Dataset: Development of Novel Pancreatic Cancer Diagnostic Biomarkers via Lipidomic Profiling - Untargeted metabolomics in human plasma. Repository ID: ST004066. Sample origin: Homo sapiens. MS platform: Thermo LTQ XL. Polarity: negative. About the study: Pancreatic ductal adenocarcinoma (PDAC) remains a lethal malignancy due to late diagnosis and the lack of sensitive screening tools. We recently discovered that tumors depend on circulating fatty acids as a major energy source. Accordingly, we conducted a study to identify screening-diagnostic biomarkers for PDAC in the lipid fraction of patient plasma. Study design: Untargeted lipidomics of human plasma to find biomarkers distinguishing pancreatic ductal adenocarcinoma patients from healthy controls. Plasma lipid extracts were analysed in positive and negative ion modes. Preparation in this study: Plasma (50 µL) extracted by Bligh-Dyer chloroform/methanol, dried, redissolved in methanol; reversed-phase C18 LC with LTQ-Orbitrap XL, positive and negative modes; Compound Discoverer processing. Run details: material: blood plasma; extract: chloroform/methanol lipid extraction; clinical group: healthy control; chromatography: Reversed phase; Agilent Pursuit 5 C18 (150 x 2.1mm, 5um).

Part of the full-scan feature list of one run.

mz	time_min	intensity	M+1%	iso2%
269.0	1.23	4.0e5	-	-
179.1	1.24	1.3e6	-	-
230.9	1.26	2.8e5	-	-
113.0	1.28	2.9e6	-	-
103.0	1.28	2.0e6	-	-
105.0	1.28	7.0e5	-	-
91.0	1.28	5.2e5	-	-
170.9	1.28	4.9e5	-	-
238.9	1.28	4.7e5	-	-
228.9	1.28	4.2e5	-	-
129.0	1.29	2.9e5	-	-
209.1	1.31	3.5e5	-	-
181.0	1.34	5.0e5	-	-
157.0	1.34	4.8e5	-	-
249.0	1.34	3.8e5	-	-
420.2	1.38	3.3e5	-	-
147.0	1.39	5.2e5	-	-
89.0	1.39	4.3e5	-	-
103.0	1.39	2.3e5	-	-
167.0	1.41	4.0e5	-	-
108.9	1.44	1.4e5	-	-
150.9	1.45	4.0e5	-	-
152.9	1.45	3.9e5	-	-
210.8	1.45	2.3e5	-	-
284.8	1.45	1.4e5	-	-
168.9	1.45	1.2e5	-	-
154.9	1.45	1.2e5	-	-
160.8	1.51	1.2e6	-	-
162.8	1.51	1.1e6	-	-
164.8	1.51	4.0e5	-	-
197.8	1.59	7.2e5	-	-
195.8	1.59	5.5e5	-	-
199.8	1.59	3.5e5	-	-
154.9	1.59	1.4e5	-	-
257.8	1.78	1.2e5	-	-
410.2	1.88	3.3e6	22	-
412.2	1.88	1.1e6	20	-
374.2	1.88	5.6e5	-	-
420.2	1.90	4.4e6	24	-
239.1	1.96	3.4e5	-	-
154.9	2.06	1.0e5	-	-
233.9	2.07	9.8e4	-	-
271.8	2.09	1.2e5	-	-
269.8	2.13	1.0e5	-	-
293.2	2.20	7.8e5	-	-
255.8	2.20	2.3e5	-	-
257.8	2.20	2.2e5	-	-
191.1	2.23	4.1e5	-	-
329.2	2.23	2.6e5	-	-
219.8	2.23	1.7e5	-	-
294.2	2.23	1.3e5	-	-
351.1	2.23	8.6e4	-	-
221.8	2.24	1.2e5	-	-
105.0	2.40	2.1e5	-	-
164.9	2.40	1.8e5	-	-
213.0	2.40	1.4e5	-	-
160.9	2.40	9.7e4	-	-
344.0	2.40	9.6e4	-	-
119.9	2.47	6.2e4	-	-
228.9	2.51	8.9e4	-	-
155.0	2.62	4.8e4	-	-
267.1	2.63	7.8e4	-	-
175.0	2.76	2.9e5	-	-
91.0	2.76	2.7e5	-	-
232.9	2.76	9.5e4	-	-
169.0	2.76	7.2e4	-	-
265.1	2.80	7.7e4	-	-
91.0	2.86	4.0e5	-	-
233.2	2.86	7.2e4	-	-
253.1	2.89	4.1e4	-	-
155.0	2.93	5.7e4	-	-
181.0	2.97	3.1e5	-	-
170.9	2.97	1.7e5	-	-
238.9	2.97	1.6e5	-	-
242.9	2.97	1.2e5	-	-
306.9	2.97	9.0e4	-	-
277.1	2.97	8.5e4	-	-
173.1	2.97	6.3e4	-	-
113.0	2.98	1.5e6	-	-
91.0	2.98	2.3e5	-	-
159.0	2.98	7.3e4	-	-
316.9	2.98	6.3e4	-	-
321.2	3.10	1.0e5	-	-
239.1	3.10	1.4e5	-	-
311.2	3.15	8.1e4	-	-
391.3	3.28	6.5e6	26	3
427.3	3.28	1.2e6	26	-
459.3	3.28	4.3e5	24	-
429.3	3.28	3.6e5	26	-
91.0	3.28	2.6e5	-	-
449.3	3.28	2.4e5	-	-
454.3	3.28	8.9e4	-	-
164.9	3.35	6.1e4	-	-
159.0	3.35	5.4e4	-	-
238.9	3.36	1.1e5	-	-
325.2	3.36	1.0e5	-	-
242.9	3.37	8.1e4	-	-
295.2	3.37	6.2e4	-	-
306.9	3.37	5.9e4	-	-
250.1	3.41	8.1e5	15	-
343.2	3.47	4.1e4	-	-
323.2	3.53	4.2e5	-	-
313.1	3.53	1.7e5	-	-
277.2	3.53	1.2e5	-	-
315.1	3.53	6.1e4	-	-
297.2	3.55	6.7e4	-	-
339.2	3.56	9.2e4	-	-
155.0	3.57	3.4e4	-	-
249.0	3.63	2.3e5	-	-
316.9	3.63	9.3e4	-	-
243.2	3.63	6.7e4	-	-
130.0	3.63	5.9e4	-	-
257.2	3.69	6.9e4	-	-
512.3	3.70	9.1e4	-	-
586.3	3.72	1.9e5	31	-
498.3	3.73	8.8e4	-	-
169.0	3.73	5.4e4	-	-
187.1	3.73	4.5e4	-	-
319.2	3.76	5.2e4	-	-
130.0	3.81	4.2e4	-	-
473.3	3.82	1.3e6	30	5
378.2	3.82	9.5e4	-	-
538.3	3.84	2.6e5	23	-
297.2	3.89	7.7e4	-	-
249.1	3.93	1.7e5	-	-
285.2	3.93	7.7e4	-	-
271.2	3.93	7.6e4	-	-
145.1	3.94	4.0e4	-	-
612.3	3.95	1.3e5	-	-
524.3	3.96	1.5e5	-	-
173.1	3.96	8.8e4	-	-
588.3	3.97	2.3e5	32	-
526.3	3.97	6.8e4	-	-
500.3	3.99	1.1e5	-	-
564.3	4.01	1.4e6	31	6
554.3	4.02	9.9e4	-	-
632.3	4.02	7.0e4	-	-
476.3	4.03	3.5e5	24	-
608.3	4.08	9.3e4	-	-
379.2	4.09	2.8e5	-	-
333.2	4.09	7.5e4	-	-
542.3	4.09	5.4e4	-	-
369.2	4.10	5.0e4	-	-
103.0	4.12	6.4e4	-	-
175.0	4.13	4.3e4	-	-
566.3	4.17	6.8e4	-	-
530.3	4.18	1.3e5	31	-
155.0	4.20	4.1e4	-	-
540.3	4.22	3.5e6	27	5
452.3	4.23	2.3e5	23	-
480.3	4.23	4.6e4	-	-
339.2	4.27	5.6e5	25	-
297.2	4.29	6.2e4	-	-
566.3	4.30	9.0e5	29	5
478.3	4.30	1.1e5	-	-
556.3	4.30	6.1e4	-	-
634.3	4.30	5.9e4	-	-
145.1	4.31	3.9e4	-	-
301.2	4.34	3.5e5	21	-
271.2	4.35	4.2e5	17	-
277.2	4.39	4.7e4	-	-
524.3	4.40	1.2e5	-	-
436.3	4.40	1.0e5	-	-
175.0	4.40	5.4e4	-	-
130.0	4.40	3.4e4	-	-
201.1	4.40	3.3e4	-	-
187.1	4.43	4.1e4	-	-
159.1	4.43	3.1e4	-	-
554.3	4.44	1.1e5	-	-
465.3	4.44	9.5e4	-	-
297.2	4.44	4.7e4	-	-
145.1	4.44	3.4e4	-	-
238.9	4.50	5.5e4	-	-
526.3	4.51	7.3e4	-	-
363.2	4.53	1.5e5	-	-
327.2	4.54	1.1e6	24	-
395.2	4.54	1.5e5	-	-
659.5	4.54	1.1e5	42	-
479.4	4.54	1.1e5	-	-
735.6	4.54	7.6e4	-	-
283.2	4.54	6.8e4	-	-
669.6	4.56	5.6e4	-	-
303.2	4.60	2.0e5	-	-
249.0	4.61	1.9e5	-	-
103.0	4.61	1.2e5	-	-
316.9	4.61	7.9e4	-	-
349.3	4.63	6.7e5	18	30
359.3	4.64	2.4e5	-	-
396.2	4.64	9.4e4	-	-
493.4	4.64	7.6e4	-	-
279.2	4.66	8.9e5	20	-
465.3	4.66	2.3e5	31	-
341.3	4.66	1.3e5	-	-
327.3	4.66	1.3e5	-	-
299.3	4.66	1.2e5	-	-
313.3	4.66	1.2e5	-	-
325.2	4.66	9.3e4	-	-
734.4	4.66	5.8e4	-	-
363.2	4.67	1.2e5	-	-
480.3	4.68	1.7e5	-	-
